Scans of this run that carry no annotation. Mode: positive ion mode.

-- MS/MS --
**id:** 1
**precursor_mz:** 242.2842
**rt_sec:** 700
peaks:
90.9732; 10% / 124.9902; 8% / 131.0379; 13% / 155.0632; 8% / 160.9128; 10% / 161.1317; 6% / 187.0384; 13% / 188.0685; 15%
189.0574; 19% / 193.0633; 6% / 197.0610; 11% / 202.0624; 11% / 203.0570; 13% / 212.0862; 9% / 223.0379; 12% / 225.2211; 9%
242.2873; 100%

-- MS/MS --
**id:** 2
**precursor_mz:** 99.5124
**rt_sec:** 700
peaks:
76.9329; 13% / 88.0070; 40% / 89.0035; 27% / 97.0093; 100% / 98.0069; 24%

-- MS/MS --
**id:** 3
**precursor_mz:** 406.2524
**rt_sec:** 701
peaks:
85.0300; 13% / 111.1104; 10% / 147.0536; 11% / 153.0181; 8% / 155.0020; 11% / 164.0166; 8% / 184.9877; 8% / 189.0026; 9%
196.0418; 12% / 209.0800; 8% / 214.0340; 10% / 222.0042; 10% / 223.1006; 8% / 226.0435; 11% / 232.1036; 15% / 241.0654; 9%
261.0795; 10% / 262.2556; 8% / 272.0701; 10% / 274.0992; 9% / 278.9184; 10% / 285.8947; 9% / 331.2154; 9% / 343.1969; 11%
359.1632; 10% / 376.7322; 13% / 384.7333; 10% / 385.2464; 9% / 385.7355; 57% / 386.2408; 21% / 388.3948; 9% / 394.7451; 100%
395.1711; 10% / 395.2095; 12% / 396.7433; 40% / 406.2493; 12%

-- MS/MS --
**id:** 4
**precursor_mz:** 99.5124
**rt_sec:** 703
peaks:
78.9996; 11% / 88.0042; 44% / 93.0920; 8% / 97.0101; 100%

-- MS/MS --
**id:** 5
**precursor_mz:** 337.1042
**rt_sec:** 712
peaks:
109.1019; 7% / 114.0915; 14% / 133.9741; 10% / 137.1345; 8% / 166.0181; 6% / 200.9758; 8% / 204.8954; 6% / 207.1231; 8%
230.8779; 12% / 249.2422; 6% / 267.2681; 11% / 288.8682; 6% / 306.8707; 8% / 308.8600; 4% / 308.9011; 12% / 333.9702; 14%
337.1047; 100%

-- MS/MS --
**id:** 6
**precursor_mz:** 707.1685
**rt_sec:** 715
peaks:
151.0258; 1% / 167.0527; 1% / 223.0632; 2% / 224.0640; 1% / 225.0453; 2% / 226.0439; 1% / 285.0064; 2% / 286.0029; 1%
287.0015; 1% / 298.1035; 1% / 299.0652; 2% / 300.0631; 1% / 301.0571; 1% / 355.0681; 1% / 357.0136; 1% / 357.0696; 1%
358.0713; 1% / 359.0286; 1% / 359.0752; 1% / 361.0243; 2% / 371.1012; 3% / 372.1042; 2% / 373.0991; 5% / 374.1038; 1%
429.0906; 1% / 431.0900; 1% / 433.0758; 1% / 447.1194; 4% / 448.1230; 2% / 538.1949; 1% / 657.6735; 1% / 669.1826; 1%
704.2059; 1% / 705.4258; 1% / 705.5025; 1% / 707.1696; 100%

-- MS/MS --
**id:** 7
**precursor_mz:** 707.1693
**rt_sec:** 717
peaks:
167.0557; 2% / 175.1307; 2% / 223.0657; 6% / 225.0415; 4% / 225.0546; 5% / 226.0384; 3% / 227.0164; 2% / 239.0891; 2%
268.9893; 4% / 284.9854; 3% / 299.0602; 6% / 309.1807; 3% / 345.0001; 2% / 355.0694; 4% / 356.0604; 4% / 357.0693; 4%
359.0262; 5% / 368.8998; 2% / 371.0994; 8% / 372.1043; 3% / 373.1089; 6% / 374.0865; 2% / 385.7729; 2% / 421.2659; 2%
431.0908; 2% / 445.1149; 3% / 447.1093; 5% / 449.1213; 3% / 473.9625; 3% / 507.1103; 3% / 510.7113; 3% / 576.4990; 2%
584.5275; 2% / 622.4000; 2% / 669.9147; 2% / 707.1701; 100%

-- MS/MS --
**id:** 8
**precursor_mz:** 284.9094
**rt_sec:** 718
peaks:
102.0867; 11% / 116.9566; 10% / 126.9680; 8% / 156.1017; 10% / 162.9123; 12% / 177.0541; 9% / 185.0612; 7% / 194.8870; 6%
203.8885; 10% / 212.8831; 6% / 214.1865; 9% / 215.0724; 11% / 220.8554; 7% / 228.8922; 16% / 230.8608; 15% / 230.8974; 14%
233.9037; 15% / 234.8952; 8% / 240.8669; 10% / 243.8758; 7% / 244.8993; 8% / 248.8954; 10% / 251.9077; 6% / 253.9080; 10%
261.8962; 100% / 263.8577; 8% / 263.8913; 7% / 267.0080; 9% / 267.2685; 7% / 279.9030; 89% / 280.9105; 11% / 281.9024; 11%
283.2841; 14%

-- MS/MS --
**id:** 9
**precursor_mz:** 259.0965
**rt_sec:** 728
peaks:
90.9791; 4% / 115.0555; 6% / 135.9702; 3% / 144.0526; 2% / 144.0874; 4% / 162.0657; 6% / 175.0367; 5% / 189.0490; 4%
190.0559; 6% / 192.8674; 4% / 193.0500; 3% / 201.0597; 13% / 201.1170; 4% / 203.0736; 3% / 205.0492; 23% / 212.8585; 3%
216.1240; 3% / 216.8715; 8% / 217.0456; 5% / 217.0894; 8% / 227.0730; 3% / 227.8229; 2% / 229.0537; 20% / 230.0494; 5%
231.0749; 14% / 235.8807; 12% / 241.2638; 4% / 243.0710; 12% / 244.0491; 5% / 244.0734; 12% / 253.8905; 6% / 253.9083; 5%
259.0993; 100%

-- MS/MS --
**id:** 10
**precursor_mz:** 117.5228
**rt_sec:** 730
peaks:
76.9328; 34% / 101.5106; 100%

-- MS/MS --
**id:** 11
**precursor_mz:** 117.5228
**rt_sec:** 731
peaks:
113.0238; 100%

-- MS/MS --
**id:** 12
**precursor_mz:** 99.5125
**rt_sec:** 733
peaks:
78.9981; 9% / 88.0005; 29% / 88.0090; 26% / 97.0076; 100%

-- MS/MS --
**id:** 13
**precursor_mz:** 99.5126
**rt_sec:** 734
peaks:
92.9498; 26% / 97.0102; 100% / 98.0061; 48%

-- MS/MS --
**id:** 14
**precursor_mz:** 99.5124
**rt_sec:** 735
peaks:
82.0692; 26% / 88.0037; 15% / 97.0098; 100% / 97.1142; 12% / 98.0071; 20%

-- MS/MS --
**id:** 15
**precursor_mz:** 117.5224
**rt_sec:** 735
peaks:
75.9339; 62% / 76.0389; 64% / 76.9325; 29% / 94.9439; 100% / 104.9422; 60% / 106.9487; 55%

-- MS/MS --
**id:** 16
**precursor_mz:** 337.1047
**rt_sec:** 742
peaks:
123.1141; 7% / 175.0295; 10% / 184.8871; 16% / 187.1263; 8% / 204.8671; 5% / 205.9173; 7% / 225.1574; 8% / 237.2234; 5%
243.0673; 6% / 253.8831; 18% / 284.0933; 9% / 304.8661; 8% / 305.2464; 6% / 307.8738; 9% / 308.8996; 12% / 324.8771; 8%
335.2005; 6% / 337.1038; 100%

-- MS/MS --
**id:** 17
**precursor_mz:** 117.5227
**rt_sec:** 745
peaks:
76.9337; 67% / 94.9445; 100%

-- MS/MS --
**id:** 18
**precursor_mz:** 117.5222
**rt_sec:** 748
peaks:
76.9322; 100% / 104.9386; 23%

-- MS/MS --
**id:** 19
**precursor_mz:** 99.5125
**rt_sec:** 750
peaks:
79.0002; 36% / 88.0061; 40% / 92.9504; 20% / 97.0103; 100%

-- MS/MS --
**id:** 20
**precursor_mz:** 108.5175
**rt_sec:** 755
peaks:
97.0072; 100% / 98.0155; 93% / 107.0135; 100%

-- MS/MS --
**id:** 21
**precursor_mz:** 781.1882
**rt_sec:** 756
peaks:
87.0442; 5% / 107.9659; 2% / 184.0738; 10% / 209.0330; 2% / 223.0665; 5% / 224.0699; 3% / 225.0425; 6% / 297.0705; 5%
299.0621; 7% / 315.9535; 3% / 345.2373; 3% / 355.0694; 9% / 356.0712; 9% / 357.0595; 6% / 362.0275; 3% / 371.1040; 10%
372.1006; 6% / 373.1019; 15% / 429.0861; 3% / 431.0841; 3% / 432.0774; 2% / 442.6974; 4% / 445.1116; 2% / 446.1221; 6%
447.1196; 5% / 466.7260; 2% / 505.1104; 4% / 520.1465; 3% / 521.1400; 2% / 615.4341; 2% / 778.2319; 3% / 778.4651; 3%
778.5731; 4% / 779.2259; 3% / 779.5334; 3% / 781.1883; 100%

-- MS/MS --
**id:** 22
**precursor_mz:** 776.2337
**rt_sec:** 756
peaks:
75.0447; 9% / 95.9709; 10% / 149.0439; 12% / 175.1430; 9% / 184.0692; 13% / 223.0671; 21% / 225.0426; 42% / 241.0695; 12%
281.0526; 14% / 284.8127; 11% / 285.0107; 44% / 297.0778; 32% / 299.0619; 27% / 343.0122; 11% / 355.0271; 15% / 355.0702; 52%
356.0703; 12% / 359.0262; 9% / 360.0262; 13% / 371.0996; 100% / 372.0947; 12% / 373.1027; 19% / 374.0873; 12% / 389.0953; 13%
429.0818; 31% / 430.0921; 12% / 431.0828; 19% / 445.1230; 41% / 447.1071; 10% / 503.0932; 16% / 520.1535; 13% / 545.6710; 10%
605.4839; 10% / 653.3416; 9% / 741.2057; 10% / 776.2249; 16%

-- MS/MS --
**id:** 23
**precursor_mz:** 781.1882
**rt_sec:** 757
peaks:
91.0590; 3% / 184.0276; 4% / 184.0742; 6% / 215.1435; 5% / 225.0503; 4% / 226.0382; 3% / 285.0127; 6% / 298.0764; 3%
299.0614; 8% / 355.0770; 9% / 356.0682; 12% / 361.0288; 6% / 365.8851; 3% / 371.1019; 12% / 372.0880; 6% / 373.0973; 3%
374.0954; 4% / 426.7767; 3% / 430.0962; 4% / 432.0935; 4% / 446.1237; 5% / 447.1299; 3% / 464.7202; 3% / 470.5114; 4%
521.1351; 3% / 526.4915; 3% / 599.5224; 3% / 638.4331; 4% / 671.4990; 3% / 742.1987; 5% / 775.9305; 3% / 777.5249; 4%
777.5889; 4% / 779.0266; 3% / 779.5536; 7% / 781.1865; 100%

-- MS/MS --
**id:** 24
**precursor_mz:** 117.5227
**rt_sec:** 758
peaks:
94.9425; 100%

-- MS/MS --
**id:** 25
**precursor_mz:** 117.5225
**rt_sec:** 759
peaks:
76.0397; 91% / 76.9220; 100% / 94.9420; 73% / 115.9632; 73%

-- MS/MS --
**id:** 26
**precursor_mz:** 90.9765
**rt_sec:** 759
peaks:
88.0045; 100% / 89.0001; 37%

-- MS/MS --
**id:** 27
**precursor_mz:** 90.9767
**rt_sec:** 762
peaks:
88.0047; 100% / 88.9966; 42%

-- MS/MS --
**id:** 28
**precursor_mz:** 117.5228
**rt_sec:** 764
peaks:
76.9367; 26% / 94.9440; 100%

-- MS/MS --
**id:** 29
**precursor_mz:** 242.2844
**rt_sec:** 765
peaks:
85.1007; 11% / 106.9488; 8% / 108.0659; 8% / 111.1140; 5% / 115.0542; 7% / 133.9747; 9% / 147.0411; 6% / 153.0690; 10%
169.0774; 6% / 174.0609; 8% / 181.1079; 7% / 182.1237; 8% / 182.8852; 9% / 184.0571; 13% / 187.0372; 11% / 189.0524; 17%
213.0532; 10% / 215.0659; 8% / 218.0238; 12% / 228.8968; 7% / 238.8792; 15% / 242.2871; 100%

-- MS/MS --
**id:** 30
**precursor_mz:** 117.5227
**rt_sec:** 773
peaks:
77.9405; 100% / 94.9433; 50%

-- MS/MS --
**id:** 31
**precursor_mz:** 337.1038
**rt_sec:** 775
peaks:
90.9774; 8% / 112.8959; 7% / 138.9016; 7% / 146.0581; 9% / 200.0006; 8% / 201.0529; 9% / 214.1326; 9% / 219.8668; 4%
221.1981; 6% / 228.9527; 7% / 278.9059; 5% / 303.3027; 8% / 321.3128; 9% / 335.1230; 9% / 335.2120; 9% / 337.1062; 100%

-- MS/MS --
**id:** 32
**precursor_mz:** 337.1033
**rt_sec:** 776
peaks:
123.0344; 8% / 128.1080; 10% / 128.9614; 10% / 184.8912; 12% / 190.8993; 8% / 211.0208; 10% / 273.8766; 12% / 290.8828; 6%
296.3368; 12% / 316.8925; 5% / 328.9130; 5% / 335.2057; 7% / 335.2476; 10% / 337.1070; 100%

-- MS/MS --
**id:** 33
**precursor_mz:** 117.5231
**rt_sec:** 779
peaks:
116.9278; 5% / 116.9716; 100% / 117.0678; 26% / 117.1396; 11% / 117.9608; 26% / 117.9775; 28%

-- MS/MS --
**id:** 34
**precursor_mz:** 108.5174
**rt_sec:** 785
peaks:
98.0130; 100%

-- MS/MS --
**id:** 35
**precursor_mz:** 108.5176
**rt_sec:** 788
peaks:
89.0023; 58% / 97.0101; 100%

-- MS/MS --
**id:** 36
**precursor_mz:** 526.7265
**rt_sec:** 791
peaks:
80.9467; 10% / 123.0525; 8% / 147.1170; 10% / 152.0471; 11% / 184.8937; 8% / 188.0241; 8% / 188.0678; 7% / 188.9174; 19%
190.9003; 100% / 191.8979; 12% / 202.9917; 8% / 208.9138; 15% / 225.8897; 6% / 226.9513; 13% / 258.8958; 8% / 264.0143; 7%
267.8755; 6% / 290.8171; 7% / 298.8448; 7% / 312.7716; 11% / 324.8103; 13% / 352.7994; 6% / 355.7954; 6% / 358.8092; 13%
368.1652; 7% / 389.7989; 6% / 424.7976; 8% / 435.9690; 7% / 455.8393; 6% / 458.7612; 8% / 460.7094; 7% / 468.9868; 7%
478.7539; 8% / 490.7037; 9% / 523.4931; 10% / 524.6002; 6%

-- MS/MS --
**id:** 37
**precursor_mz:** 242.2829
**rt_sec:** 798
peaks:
115.9636; 5% / 126.0494; 10% / 133.9730; 17% / 135.9551; 6% / 156.0010; 9% / 158.9694; 11% / 174.0293; 13% / 184.8848; 4%
186.1010; 12% / 187.0550; 6% / 192.8711; 9% / 225.1072; 10% / 231.9125; 12% / 233.8948; 9% / 242.2807; 100%

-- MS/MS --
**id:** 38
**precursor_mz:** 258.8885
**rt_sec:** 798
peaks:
81.0419; 20% / 90.9762; 100% / 108.9880; 14% / 110.0973; 22% / 172.1128; 21% / 189.0554; 21% / 198.0956; 14% / 199.0356; 20%
202.0562; 15% / 202.8951; 18% / 203.0348; 17% / 205.0264; 16% / 205.0434; 25% / 217.0426; 15% / 228.0367; 22% / 228.0710; 22%
228.8966; 19% / 229.0497; 74% / 233.8962; 52% / 244.0667; 35% / 253.9094; 19% / 257.1038; 24% / 257.1410; 24% / 257.2700; 24%

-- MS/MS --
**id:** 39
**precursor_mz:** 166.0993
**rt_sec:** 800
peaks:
83.0559; 11% / 84.0800; 14% / 110.0776; 11% / 110.0915; 12% / 121.0754; 11% / 124.0862; 60% / 142.9685; 9% / 148.0910; 39%
150.0540; 8% / 166.0989; 100%

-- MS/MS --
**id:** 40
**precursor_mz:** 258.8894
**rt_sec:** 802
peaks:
90.9777; 100% / 117.0554; 13% / 177.0657; 7% / 178.0961; 16% / 178.9050; 12% / 197.0944; 17% / 199.0406; 17% / 201.0564; 19%
202.0587; 10% / 205.0495; 10% / 216.1300; 12% / 217.0567; 10% / 219.0651; 18% / 227.0690; 16% / 229.0407; 8% / 237.8955; 9%
241.1439; 14% / 242.0244; 9% / 254.8817; 16% / 257.1560; 8% / 257.1809; 18% / 257.2644; 10%

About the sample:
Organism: Citrus sinensis
Instrument: maXis 4G
Preparation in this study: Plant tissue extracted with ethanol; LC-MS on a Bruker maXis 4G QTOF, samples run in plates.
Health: Sick
Material: Roots
Hlb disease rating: 3.5
Genotype: rootstock: Sour Orange
Strain: Parson Brown
Dataset: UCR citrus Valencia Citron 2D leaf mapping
